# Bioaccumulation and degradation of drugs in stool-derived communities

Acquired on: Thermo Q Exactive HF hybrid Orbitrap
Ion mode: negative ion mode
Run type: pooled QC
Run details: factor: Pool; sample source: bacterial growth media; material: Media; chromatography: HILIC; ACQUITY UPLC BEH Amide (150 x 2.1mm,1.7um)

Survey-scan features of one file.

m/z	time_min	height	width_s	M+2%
483.023	2.57	3.9e5	2	-
370.162	2.57	3.6e5	4	-
272.162	2.57	3.2e5	3	-
569.258	2.57	2.9e5	3	-
338.134	2.57	2.5e5	2	-
270.146	2.57	2.2e5	2	-
512.273	2.57	1.8e5	3	-
184.072	2.57	1.3e5	3	-
506.237	2.57	1.2e6	3	-
124.007	2.57	1.1e6	2	-
284.162	2.57	9.7e5	2	-
347.047	2.57	9.2e5	2	-
129.032	2.57	8.2e5	2	-
411.199	2.57	8.0e5	2	-
170.045	2.57	5.3e5	2	-
499.205	2.57	5.1e5	3	-
399.144	2.57	4.5e5	2	-
201.051	2.57	4.5e5	2	-
305.018	2.57	3.7e5	2	-
340.125	2.57	2.9e5	2	-
143.118	2.57	2.8e5	2	-
350.109	2.57	2.0e5	2	-
349.125	2.57	1.9e5	2	-
346.162	2.58	1.3e6	2	-
77.026	2.58	1.0e6	2	-
338.109	2.58	1.0e6	2	-
77.024	2.58	9.9e5	2	-
132.029	2.58	9.6e5	2	-
131.034	2.58	8.3e5	4	-
173.056	2.58	7.7e5	2	-
329.109	2.58	7.0e5	2	-
371.266	2.58	5.2e5	2	-
264.110	2.58	4.5e5	2	-
242.078	2.58	4.1e5	2	-
202.108	2.58	3.9e5	2	-
285.107	2.58	3.7e5	4	-
127.628	2.58	3.7e5	2	-
326.109	2.58	3.7e5	2	-
114.055	2.58	3.5e5	4	-
327.131	2.58	3.2e5	3	-
284.045	2.58	3.0e5	2	-
379.172	2.58	2.7e5	3	-
341.183	2.58	2.6e5	4	-
171.041	2.58	2.4e5	2	-
261.979	2.58	2.1e5	2	-
210.957	2.58	1.9e5	2	-
99.008	2.58	1.6e5	5	-
94.994	2.58	1.5e5	2	-
144.029	2.59	1.3e6	2	-
279.099	2.59	1.3e6	2	-
332.183	2.59	1.2e6	2	-
188.056	2.59	1.2e6	2	-
278.981	2.59	1.1e6	2	-
216.051	2.59	9.6e5	2	-
193.071	2.59	8.0e5	2	-
68.995	2.59	7.7e5	13	-
117.928	2.59	6.4e5	2	-
250.094	2.59	5.5e5	2	-
242.052	2.59	5.5e5	2	-
204.051	2.59	5.2e5	2	-
99.925	2.59	5.1e5	5	-
126.019	2.59	4.9e5	2	-
262.093	2.59	4.7e5	2	-
176.056	2.59	4.6e5	2	-
61.987	2.59	4.5e5	2	-
371.194	2.59	3.6e5	2	-
416.131	2.59	3.5e5	2	-
324.094	2.59	3.5e5	2	-
322.141	2.59	3.5e5	2	-
357.214	2.59	3.3e5	2	-
429.155	2.59	3.2e5	1	-
352.151	2.59	3.2e5	3	-
207.051	2.59	3.0e5	3	-
393.188	2.59	3.0e5	3	-
218.067	2.59	2.9e5	2	-
95.013	2.59	2.9e5	3	-
445.230	2.59	2.7e5	3	-
443.179	2.59	2.3e5	3	-
114.933	2.59	2.0e5	4	-
72.992	2.59	1.7e5	2	-
179.449	2.59	1.6e5	4	-
278.115	2.59	1.6e5	4	-
125.024	2.59	1.5e5	3	-
344.183	2.59	1.4e6	2	-
682.379	2.59	1.4e6	2	-
354.131	2.59	1.1e6	2	-
115.003	2.59	1.1e6	2	-
666.347	2.59	1.1e6	2	-
440.252	2.59	1.1e6	2	-
205.065	2.59	8.1e5	2	-
85.028	2.59	7.9e5	2	-
275.089	2.59	7.4e5	2	-
583.310	2.59	7.2e5	2	-
187.941	2.59	7.0e5	3	-
387.061	2.59	6.9e5	3	-
470.190	2.59	4.8e5	2	-
271.991	2.59	4.7e5	2	-
218.012	2.59	4.1e5	2	-
246.062	2.59	4.1e5	1	-
439.220	2.59	3.1e5	2	-
280.989	2.59	2.9e5	2	-
142.050	2.59	2.8e5	3	-
146.081	2.59	2.5e5	6	-
222.077	2.59	2.4e5	4	-
415.220	2.59	2.2e5	4	-
540.232	2.59	2.0e5	2	-
134.894	2.59	1.4e5	2	-
118.463	2.59	1.3e5	3	-
91.019	2.59	1.2e5	7	-
129.018	2.60	8.5e5	3	-
292.130	2.60	5.2e5	2	-
704.309	2.60	4.8e5	2	-
132.066	2.60	2.8e5	2	-
327.118	2.60	2.2e5	3	-
640.332	2.61	8.7e5	2	-
353.157	2.61	8.2e5	2	-
228.062	2.61	5.0e5	2	-
435.200	2.61	4.6e5	2	-
774.332	2.61	4.2e5	3	-
335.146	2.61	3.6e5	2	-
343.199	2.61	2.3e5	5	-
273.942	2.61	1.7e5	2	-
188.092	2.61	1.2e6	3	-
447.192	2.61	1.0e6	3	-
302.172	2.61	8.8e5	4	-
576.234	2.61	7.0e5	2	-
104.034	2.61	4.6e5	3	-
286.104	2.61	4.1e5	3	-
159.040	2.61	3.5e5	2	-
129.102	2.61	3.3e5	2	-
349.162	2.61	3.1e5	11	-
241.081	2.61	2.8e5	2	-
473.153	2.61	2.7e5	1	-
233.078	2.61	2.3e5	2	-
385.257	2.61	2.0e5	2	-
60.766	2.61	1.9e5	2	-
311.050	2.61	1.9e5	2	-
399.273	2.61	1.9e5	2	-
431.142	2.62	1.1e6	2	-
351.105	2.62	5.5e5	2	-
185.056	2.62	5.4e5	2	-
329.060	2.62	4.6e5	2	-
459.137	2.62	4.3e5	2	-
261.073	2.62	4.3e5	2	-
314.993	2.62	3.2e5	2	-
333.973	2.62	2.7e5	2	-
407.167	2.62	2.5e5	2	-
245.078	2.62	2.1e5	8	-
64.783	2.62	2.1e5	3	-
283.055	2.62	2.0e5	2	-
60.765	2.62	1.7e5	2	-
312.120	2.62	1.5e5	1	-
475.205	2.63	6.5e5	2	-
433.194	2.63	3.4e5	2	-
373.123	2.63	2.6e5	3	-
64.782	2.63	1.9e5	3	-
153.066	2.63	1.8e5	3	-
395.167	2.63	1.7e5	2	-
376.136	2.63	1.7e5	3	-
461.189	2.63	1.3e5	2	-
289.937	2.63	1.2e5	3	-
275.071	2.63	5.2e5	2	-
854.428	2.63	3.3e5	3	-
406.183	2.63	2.4e5	2	-
576.271	2.63	2.2e5	2	-
331.113	2.64	5.9e5	3	-
435.246	2.64	5.0e5	2	-
242.126	2.64	4.0e5	2	-
217.178	2.64	2.0e5	3	-
276.073	2.64	2.0e5	4	-
474.221	2.64	1.6e5	2	-
364.199	2.64	1.2e5	2	-
395.131	2.65	7.5e5	3	-
355.199	2.65	6.0e5	3	-
439.194	2.65	3.5e5	2	-
473.225	2.65	1.4e5	4	-
463.242	2.65	1.3e5	2	-
438.209	2.66	1.2e6	2	-
156.066	2.66	1.2e6	2	-
315.093	2.66	1.1e6	3	-
436.157	2.66	9.3e5	2	-
209.066	2.66	8.5e5	4	-
387.061	2.66	6.8e5	2	-
261.979	2.66	3.2e5	2	-
223.028	2.66	2.8e5	2	-
353.048	2.66	2.7e5	3	-
218.067	2.66	2.6e5	2	-
372.139	2.66	2.6e5	2	-
215.114	2.66	2.4e5	2	-
124.040	2.66	1.7e5	11	-
146.938	2.66	1.7e5	13	-
348.124	2.66	1.4e6	2	-
316.115	2.66	1.4e6	2	-
412.220	2.66	1.4e6	3	-
360.178	2.66	1.2e6	3	-
278.981	2.66	1.0e6	3	-
229.046	2.66	9.5e5	2	-
281.114	2.66	9.5e5	2	-
227.103	2.66	8.5e5	3	-
85.028	2.66	7.8e5	2	-
354.141	2.66	7.4e5	2	-
332.183	2.66	6.3e5	2	-
131.034	2.66	5.5e5	2	-
265.094	2.66	5.3e5	2	-
424.032	2.66	5.3e5	3	-
130.061	2.66	5.2e5	3	-
205.035	2.66	5.0e5	3	-
338.136	2.66	4.0e5	3	-
310.097	2.66	3.5e5	5	-
431.215	2.66	3.5e5	2	-
367.105	2.66	3.5e5	2	-
232.931	2.66	3.5e5	11	-
443.215	2.66	3.3e5	3	-
89.779	2.66	2.8e5	2	-
219.051	2.66	2.7e5	2	-
247.043	2.66	2.2e5	3	-
324.093	2.66	2.1e5	2	-
357.104	2.66	1.9e5	2	-
347.110	2.66	1.6e5	3	-
343.125	2.66	1.6e5	5	-
306.113	2.66	1.6e5	3	-
154.998	2.66	1.2e5	3	-
424.194	2.67	1.2e6	3	-
278.125	2.67	1.0e6	3	-
330.077	2.67	8.8e5	2	-
626.299	2.67	8.5e5	2	-
196.072	2.67	8.3e5	2	-
279.099	2.67	8.3e5	3	-
130.050	2.67	8.0e5	3	-
470.152	2.67	7.1e5	2	-
284.045	2.67	6.9e5	2	-
522.231	2.67	6.3e5	2	-
262.087	2.67	6.3e5	2	-
458.188	2.67	5.5e5	3	-
371.266	2.67	5.5e5	2	-
410.130	2.67	5.2e5	2	-
454.205	2.67	5.0e5	3	-
329.183	2.67	4.9e5	3	-
358.125	2.67	4.9e5	5	-
284.137	2.67	4.8e5	2	-
333.016	2.67	4.8e5	2	-
417.199	2.67	4.5e5	2	-
179.731	2.67	4.1e5	2	-
131.045	2.67	4.0e5	2	-
88.987	2.67	4.0e5	3	-
314.100	2.67	3.9e5	3	-
317.098	2.67	3.8e5	2	-
178.384	2.67	3.8e5	3	-
529.263	2.67	3.8e5	2	-
101.023	2.67	3.5e5	5	-
375.189	2.67	3.3e5	3	-
191.763	2.67	3.2e5	4	-
190.280	2.67	3.1e5	6	-
393.152	2.67	3.0e5	3	-
283.153	2.67	2.7e5	2	-
243.018	2.67	2.6e5	2	-
401.204	2.67	2.5e5	2	-
246.111	2.67	2.4e5	6	-
61.278	2.67	2.4e5	5	-
221.066	2.67	2.3e5	3	-
269.051	2.67	2.2e5	3	-
233.971	2.67	2.2e5	2	-
326.124	2.67	2.1e5	3	-
447.210	2.67	2.1e5	6	-
490.166	2.67	2.0e5	3	-
372.189	2.67	1.9e5	3	-
72.992	2.67	1.7e5	2	-
504.148	2.68	1.2e6	2	-
345.104	2.68	1.2e6	2	-
525.232	2.68	1.1e6	2	-
560.240	2.68	7.3e5	3	-
155.046	2.68	5.3e5	3	-
399.188	2.68	5.3e5	2	-
498.231	2.68	5.1e5	2	-
446.142	2.68	4.3e5	2	-
357.251	2.68	4.2e5	3	-
222.007	2.68	2.6e5	2	-
234.062	2.68	2.5e5	4	-
357.142	2.68	2.4e5	2	-
385.173	2.68	2.3e5	3	-
486.258	2.68	2.1e5	3	-
354.105	2.68	2.1e5	3	-
261.088	2.68	2.0e5	2	-
392.117	2.68	2.0e5	4	-
233.930	2.68	2.0e5	3	-
573.268	2.68	1.9e5	4	-
233.936	2.68	1.5e5	2	-
456.247	2.68	1.5e5	4	-
263.071	2.68	1.1e6	2	-
191.055	2.68	6.7e5	4	-
544.262	2.68	6.2e5	2	-
422.142	2.68	4.1e5	2	-
200.056	2.68	1.9e5	9	-
317.045	2.68	1.8e5	4	-
351.086	2.68	1.6e5	5	-
146.045	2.68	1.6e5	2	-
61.032	2.68	1.5e5	3	-
192.066	2.68	1.4e5	8	-
495.258	2.69	2.7e5	2	-
269.137	2.69	2.0e5	2	-
344.055	2.69	1.5e5	2	-
435.189	2.70	1.0e6	3	-
421.183	2.70	1.0e6	3	-
315.168	2.70	9.9e5	5	-
526.216	2.70	9.3e5	3	-
202.997	2.70	3.6e5	4	-
289.141	2.70	2.8e5	3	-
216.051	2.70	2.2e5	3	-
272.078	2.70	1.9e5	2	-
463.205	2.70	1.9e5	3	-
378.134	2.70	1.3e5	3	-
226.039	2.70	1.1e6	4	-
484.242	2.70	1.1e6	2	-
628.311	2.70	8.4e5	3	-
72.008	2.70	8.4e5	2	-
298.114	2.70	7.9e5	2	-
753.380	2.70	6.6e5	2	-
267.099	2.70	6.4e5	4	-
171.077	2.70	6.0e5	2	-
186.038	2.70	5.1e5	3	-
317.136	2.70	3.9e5	2	-
303.140	2.70	3.6e5	4	-
459.210	2.70	3.2e5	4	-
389.205	2.70	3.0e5	4	-
258.979	2.70	2.9e5	3	-
119.047	2.70	2.9e5	3	-
61.279	2.70	2.6e5	5	-
210.991	2.70	2.6e5	3	-
396.054	2.70	2.5e5	2	-
201.099	2.70	2.5e5	2	-
206.067	2.70	2.1e5	2	-
380.146	2.70	2.0e5	4	-
313.152	2.70	1.8e5	2	-
117.691	2.70	1.6e5	3	-
271.057	2.70	1.4e5	2	-
206.049	2.70	1.3e5	3	-
415.147	2.70	1.2e5	3	-
173.056	2.70	1.2e5	4	-
94.980	2.71	1.3e6	2	-
256.130	2.71	1.1e6	2	-
309.109	2.71	1.1e6	3	-
191.011	2.71	9.8e5	9	-
182.057	2.71	7.1e5	2	-
259.091	2.71	6.9e5	2	-
476.153	2.71	5.9e5	3	-
331.162	2.71	5.6e5	4	-
379.173	2.71	5.1e5	5	-
61.987	2.71	3.6e5	6	-
372.105	2.71	2.8e5	1	-
266.078	2.71	2.6e5	2	-
359.108	2.71	2.2e5	3	-
663.301	2.71	2.0e5	3	-
294.110	2.71	2.0e5	3	-
260.114	2.71	2.0e5	2	-
542.162	2.71	1.9e5	2	-
334.108	2.71	1.3e5	3	-
98.024	2.71	1.3e5	8	-
369.043	2.72	1.2e6	2	-
295.094	2.72	9.8e5	3	-
366.131	2.72	2.5e5	3	-
458.226	2.72	2.0e5	4	-
357.178	2.72	1.8e5	3	-
275.144	2.72	1.6e5	2	-
115.087	2.72	1.5e5	2	-
91.019	2.72	1.4e5	5	-
132.066	2.72	1.2e5	2	-
411.163	2.72	1.2e5	3	-
613.267	2.73	1.4e6	2	-
811.422	2.73	8.0e5	2	-
288.120	2.73	6.3e5	2	-
385.137	2.73	5.8e5	3	-
607.214	2.73	4.4e5	2	-
569.294	2.73	4.3e5	2	-
347.166	2.73	4.0e5	4	-
263.107	2.73	3.1e5	2	-
660.312	2.73	2.9e5	3	-
383.168	2.73	2.5e5	2	-
470.189	2.73	1.9e5	3	-
557.222	2.73	1.5e5	3	-
113.007	2.73	1.5e5	5	-
429.162	2.73	1.5e5	3	-
171.910	2.73	1.4e5	6	-
112.964	2.73	1.4e5	4	-
526.252	2.73	1.3e5	3	-
513.268	2.73	1.2e5	5	-
489.203	2.73	7.8e5	3	-
163.024	2.73	5.5e5	3	-
866.392	2.73	3.2e5	2	-
456.210	2.73	2.7e5	3	-
188.056	2.73	2.5e5	3	-
514.252	2.73	2.3e5	2	-
530.247	2.73	1.6e5	4	-
494.199	2.73	1.3e5	2	-
543.279	2.74	1.0e6	2	-
422.178	2.74	5.0e5	2	-
371.121	2.74	4.7e5	2	-
478.192	2.74	4.2e5	2	-
336.121	2.74	2.9e5	2	-
296.102	2.74	2.8e5	2	-
330.094	2.74	2.4e5	2	-
